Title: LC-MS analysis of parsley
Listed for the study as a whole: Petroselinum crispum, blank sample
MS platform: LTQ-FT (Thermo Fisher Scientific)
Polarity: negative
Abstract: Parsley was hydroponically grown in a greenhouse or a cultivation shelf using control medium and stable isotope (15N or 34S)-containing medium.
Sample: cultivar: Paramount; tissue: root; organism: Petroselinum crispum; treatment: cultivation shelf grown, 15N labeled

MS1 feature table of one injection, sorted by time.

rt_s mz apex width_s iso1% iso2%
1904 683.1126 1.2e4 19 31 -
1907 405.0496 1.7e4 29 - -
1909 479.1376 1.6e4 14 19 -
1911 383.1015 2.3e4 39 18 -
1911 693.2239 1.5e4 24 35 9
1919 547.1304 1.9e4 17 23 -
1921 393.1764 4.8e4 17 16 -
1921 391.1608 2.5e4 17 21 4
1936 529.1562 2.1e4 29 22 -
1939 547.1304 1.3e4 15 - -
1946 424.1539 3.3e4 31 7 -
1946 405.0496 1.3e4 26 17 -
1949 469.1925 1.7e4 29 21 -
1951 417.1090 4.9e4 24 15 -
1960 599.1979 1.8e4 17 31 -
1963 545.1545 4.0e4 31 22 -
1963 519.1717 2.9e4 31 27 -
1963 731.2606 1.3e4 14 32 -
1965 413.1662 1.6e4 17 18 -
1965 771.1982 1.3e4 21 36 -
1968 263.1136 1.8e4 21 12 -
1970 769.2399 4.5e4 17 30 7
1973 508.1389 3.5e4 14 11 -
1973 524.1257 3.0e4 14 - -
1973 645.2607 1.9e4 31 30 6
1975 793.1223 2.3e4 38 30 8
1977 483.1719 3.7e4 16 19 -
1977 523.2032 1.9e4 26 - -
1982 583.2030 2.1e4 16 31 -
1984 615.2139 4.5e4 31 21 6
1984 307.1033 2.1e4 31 14 -
1984 785.2119 1.7e4 14 36 -
1984 493.1925 1.5e4 26 20 -
1984 521.1510 1.4e4 14 26 -
1989 939.2387 1.7e4 16 36 13
1994 524.1257 3.4e4 16 28 -
1994 497.1067 1.2e4 14 26 35
1994 595.1514 1.2e4 14 17 -
1996 353.0513 2.4e4 19 18 -
1996 557.1721 2.0e4 14 18 -
1998 477.1612 4.4e4 16 21 -
1998 431.1557 3.9e4 16 23 -
1998 667.2087 2.2e4 25 28 6
2001 361.1502 1.7e4 18 17 -
2001 359.0983 1.2e4 18 - -
2003 583.2031 2.2e4 14 25 -
2005 375.0931 1.6e4 16 17 -
2007 329.0877 2.6e4 18 14 -
2007 709.1828 1.2e4 14 27 -
2010 585.2185 1.5e4 14 - -
2017 467.0500 5.3e4 16 16 6
2019 599.0921 5.2e4 15 22 7
2019 389.1088 4.7e4 15 16 -
2019 343.1032 4.1e4 15 14 -
2019 775.1932 3.7e4 14 31 8
2019 593.1773 3.0e4 11 28 -
2021 411.1604 3.5e4 13 26 -
2021 771.2014 1.5e4 15 25 -
2023 515.1041 2.0e4 17 22 -
2023 449.1665 1.8e4 26 23 -
2026 414.1040 1.2e4 30 32 -
2027 831.2088 2.7e4 13 38 -
2027 799.2101 2.0e4 10 33 -
2029 527.2346 4.0e4 25 26 -
2029 829.2436 2.2e4 11 24 -
2039 525.2191 1.2e4 20 22 -
2041 965.2779 6.3e4 18 41 14
2041 475.1456 4.1e4 14 19 -
2041 935.2437 3.9e4 13 40 14
2041 907.2359 2.6e4 9 32 -
2041 775.1942 1.8e4 14 - -
2041 679.2091 1.7e4 24 33 -
2041 887.3032 1.4e4 11 40 -
2041 1039.2798 1.2e4 11 - -
2044 833.2354 5.9e4 22 40 12
2044 755.2611 3.1e4 13 29 -
2044 803.2021 1.3e4 35 - -
2046 599.0923 3.7e4 15 23 -
2046 457.1350 1.9e4 28 19 -
2046 889.3338 1.4e4 24 45 -
2048 503.1408 5.1e4 26 21 -
2048 903.2782 2.4e4 12 42 -
2048 935.2806 1.5e4 10 58 -
2050 965.3138 5.1e4 12 44 18
2050 731.2052 1.9e4 14 46 -
2050 579.1567 1.5e4 14 25 -
2050 513.2189 1.4e4 28 31 -
2052 863.2831 2.5e4 15 43 20
2052 649.2112 1.7e4 17 - -
2052 531.1355 1.2e4 12 19 -
2052 627.2142 1.2e4 12 28 -
2058 430.1567 2.2e4 18 18 -
2058 571.2374 1.4e4 13 22 -
2058 653.2315 1.3e4 18 26 -
2060 393.1766 4.5e4 16 20 -
2060 613.1773 4.5e4 28 35 -
2060 887.3036 2.5e4 11 40 -
2063 582.1676 1.3e4 16 33 -
2063 1039.3162 1.3e4 12 35 -
2063 937.2840 1.2e4 14 45 -
